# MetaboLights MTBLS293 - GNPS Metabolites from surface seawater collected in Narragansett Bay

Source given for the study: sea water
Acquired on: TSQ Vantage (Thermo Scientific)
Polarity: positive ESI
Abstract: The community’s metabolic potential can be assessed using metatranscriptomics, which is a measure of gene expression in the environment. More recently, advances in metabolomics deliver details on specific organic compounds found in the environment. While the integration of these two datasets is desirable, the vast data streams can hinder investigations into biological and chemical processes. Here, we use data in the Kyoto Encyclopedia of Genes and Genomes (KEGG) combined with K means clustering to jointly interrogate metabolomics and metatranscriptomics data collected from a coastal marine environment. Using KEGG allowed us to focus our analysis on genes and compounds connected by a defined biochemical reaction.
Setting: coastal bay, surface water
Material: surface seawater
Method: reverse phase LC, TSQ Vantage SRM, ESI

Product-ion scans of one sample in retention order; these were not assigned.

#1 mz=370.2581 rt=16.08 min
strong (>30%): 317.082 299.131 335.008
medium (5-30%): 281.168 237.096 263.108
weak (<5%): 219.037 277.085 245.164 259.150 227.148 352.195 241.144 209.189 187.187 353.205 140.992 335.672 195.031 243.305 246.981 183.087

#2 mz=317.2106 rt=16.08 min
strong (>30%): 299.146 281.151
medium (5-30%): 263.151 245.132 229.189 253.132 227.052 197.243
weak (<5%): 187.129 225.181 209.156 205.120 215.194 211.206 243.265 189.030 203.076 139.043 221.081 157.106 239.026 201.095 169.127 199.055 207.084 183.121 195.152 161.152

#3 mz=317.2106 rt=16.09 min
strong (>30%): 300.197 282.102
medium (5-30%): 264.279 246.115 254.233 205.910 230.078
weak (<5%): 236.272 216.023 207.897 226.900 240.227 222.212 209.844 259.994 138.979 160.991 272.239 228.158 273.237 144.041 142.985 300.987 221.069 274.042 276.883 226.102 203.912

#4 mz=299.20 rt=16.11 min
strong (>30%): 281.200 263.126 229.198
medium (5-30%): 239.110 253.182 199.064 197.087 185.064 211.084 171.050 237.179 235.217 257.129
weak (<5%): 187.197 215.117 183.111 145.068 221.233 181.045 243.208 225.023 157.029 227.146 207.060 169.068 142.921 159.031 121.107

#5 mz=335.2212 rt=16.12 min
strong (>30%): 318.076 300.275
medium (5-30%): 282.142 319.059 264.140 153.112
weak (<5%): 200.159 295.076 129.917 308.153 242.140 266.264 199.049 291.072 221.228 224.190 148.943 230.242 304.187 163.005 225.160 200.931 227.228 274.265 301.100 214.913 204.960 179.101

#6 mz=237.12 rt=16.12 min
strong (>30%): 219.047 201.073 183.102 159.123
medium (5-30%): 173.105 195.114 176.990 191.073 180.939 167.101 175.147 156.838
weak (<5%): 120.946 193.136 106.868 131.057 222.259 132.987 195.954 137.080 139.030 199.154 220.091 152.993 119.013 103.011 171.044

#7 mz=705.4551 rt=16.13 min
strong (>30%): 343.198 659.919 668.983 637.986 540.200 607.310 574.698
medium (5-30%): 485.500

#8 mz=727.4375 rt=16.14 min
strong (>30%): 375.253
medium (5-30%): 709.162 692.009 617.117 539.397 339.373 295.257
weak (<5%): 649.286 536.975 631.381 606.667

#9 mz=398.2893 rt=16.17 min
strong (>30%): 299.191 317.163 281.243 389.413
medium (5-30%): 380.308 236.969 263.234 211.154 169.202 185.171 335.092 229.022 353.117 197.190 201.013 219.032 213.267 281.971
weak (<5%): 189.190 362.391 381.192 241.226 300.033 340.321 145.068 213.980 173.174 372.819

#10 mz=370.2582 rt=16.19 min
strong (>30%): 318.122 335.966 300.161 335.069 317.157
medium (5-30%): 236.906 282.150 238.107 299.226 220.216 264.235
weak (<5%): 128.991 258.936 325.210 219.150 362.137 353.132 281.254 202.197 352.306 147.047 274.126 241.127 184.226 334.310 230.100 254.114 183.122

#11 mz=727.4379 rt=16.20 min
strong (>30%): 710.983 376.136 690.468 375.347
medium (5-30%): 710.416 719.029 692.719 679.745 691.744 646.791 340.328
weak (<5%): 308.965 589.625 620.614

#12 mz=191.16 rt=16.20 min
strong (>30%): 106.955 149.852
medium (5-30%): 173.082
weak (<5%): 167.939 129.026 144.993 85.027

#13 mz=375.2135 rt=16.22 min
strong (>30%): 357.191 358.224 259.129 305.078
medium (5-30%): 180.087 299.269 339.126 277.118 278.184 306.197 162.126 316.225 340.123 260.152
weak (<5%): 219.111 229.201 281.330 317.208 367.761 201.125 263.178 207.045 331.133 329.293 159.183 218.227 117.055 368.363

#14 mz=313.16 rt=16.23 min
strong (>30%): 271.304 185.023 295.058
medium (5-30%): 159.153 270.747 267.046 241.042 269.038 149.125 234.983 143.104 253.236 272.059 200.194 249.138 201.002 205.014
weak (<5%): 304.118 251.247 225.203 90.954 173.071 254.239 255.202 211.047 190.125 194.964 285.333

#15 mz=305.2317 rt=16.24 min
strong (>30%): 269.148 287.059
medium (5-30%): 251.101 158.851 172.987 155.106
weak (<5%): 141.113 245.254 296.293 263.174 259.049 264.041 213.040 260.977

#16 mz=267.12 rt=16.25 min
strong (>30%): 249.129 267.120
medium (5-30%): 185.127 230.995 255.042 240.102 206.933 221.226 211.256 121.148 250.172 127.153
weak (<5%): 124.831 222.786 229.163 221.995 181.204 151.078 108.873 224.119 111.116 96.883 163.167

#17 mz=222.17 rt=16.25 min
strong (>30%): 205.053 181.011
medium (5-30%): 178.080 213.271 201.109 204.081 159.134 180.075 162.998
weak (<5%): 161.992 194.031 112.086 175.953 178.946 138.033 152.031

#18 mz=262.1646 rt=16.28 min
strong (>30%): 246.053
medium (5-30%): 245.026 217.109
weak (<5%): 220.984 242.107 221.917 250.857 219.195 161.068

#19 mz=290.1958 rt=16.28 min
strong (>30%): 273.089
medium (5-30%): 249.915 255.151 226.981 157.047 211.140 183.016 267.952 246.037 263.067 193.089 245.175 175.096 235.140 231.012 213.261 203.253 199.228
weak (<5%): 137.032 167.193 100.873 179.917 233.112 151.163 216.951 132.964 169.083 187.219

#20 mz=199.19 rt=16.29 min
strong (>30%): 157.954 181.089
medium (5-30%): 97.016 156.970 95.085 114.040 186.999
weak (<5%): 153.202 129.141 83.050 162.863 98.102 68.887 122.060 121.092 110.852 170.936 178.103 69.961 115.100 100.944 94.016 81.963 96.072 106.983 72.067 67.018 108.130

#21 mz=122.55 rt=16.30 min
strong (>30%): 102.068
medium (5-30%): 80.958 87.862 104.948 57.040

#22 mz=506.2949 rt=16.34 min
strong (>30%): 489.097 476.150 460.779 453.314
medium (5-30%): 434.170 335.150 375.989 266.844 471.197 487.199 442.137 431.133 260.878 487.780
weak (<5%): 323.333 486.083

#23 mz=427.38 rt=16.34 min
strong (>30%): 269.048 287.139
medium (5-30%): 128.954 391.253 388.960 409.256 386.161 410.349
weak (<5%): 208.090 310.829 301.164 390.751 353.247 341.158 168.202 408.363 147.113 364.091 400.453 366.001 338.368 378.371 148.863 403.335 336.907 374.118 241.042 315.287

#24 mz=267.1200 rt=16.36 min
strong (>30%): 226.970 249.037 250.139 259.267 247.136
medium (5-30%): 218.205 186.176 120.074 125.116 225.843 159.827 203.901 122.112 171.107 215.105 112.961 99.861 207.873 224.277 221.042
weak (<5%): 182.083 136.000 192.833

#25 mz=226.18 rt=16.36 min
strong (>30%): 208.074 184.877
medium (5-30%): 163.143 135.049 169.991 121.004
weak (<5%): 209.037 149.119 144.162 142.082 144.980 115.989 191.024 95.050 172.865 113.903 180.179 169.119 126.033 118.004 183.971 167.079

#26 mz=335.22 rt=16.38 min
strong (>30%): 317.030 299.273
medium (5-30%): 281.268 289.144 148.983 205.181 253.029 196.990 225.147 294.069 222.906 287.221 273.285 189.074 303.130 239.139 233.294 215.047 144.995
weak (<5%): 175.009 277.074 318.174 200.931 271.274 325.961 243.205 263.163 292.927

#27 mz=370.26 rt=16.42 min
strong (>30%): 317.113 335.084 299.267
medium (5-30%): 179.057 236.990 197.138 352.054 329.242 227.255 259.006 311.245 341.328 327.050 265.186 161.081 334.290 242.848 218.974 198.925
weak (<5%): 321.251 351.307 323.179 268.281 281.145 263.152 251.091 302.950 257.296

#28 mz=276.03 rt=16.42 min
strong (>30%): 235.021
medium (5-30%): 215.230 257.979 170.120 259.072 104.072 196.171 257.309 173.218 233.216
weak (<5%): 201.198 171.012 131.144 192.098 216.980 261.276 149.126 252.791 187.194 247.278 147.192 216.100 239.890 162.039 120.946

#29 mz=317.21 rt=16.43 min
strong (>30%): 299.111 281.256
medium (5-30%): 203.084 263.292 131.142 189.167 270.859 196.885 165.039 171.023 226.929 285.190
weak (<5%): 214.975 237.036 255.045 302.318 172.896 177.000 276.165 147.156 204.999 235.199 139.163 246.950 241.119 273.132 217.163 272.319

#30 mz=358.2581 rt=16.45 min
strong (>30%): 264.890 273.249 291.263 305.223
medium (5-30%): 237.207 233.151 338.165 339.788 341.271 316.845 323.384 113.145 320.191 245.085 349.244 274.169 255.228 316.177
weak (<5%): 322.774 215.152 312.070 309.120 301.088 331.721 295.293 201.217 242.274 261.863
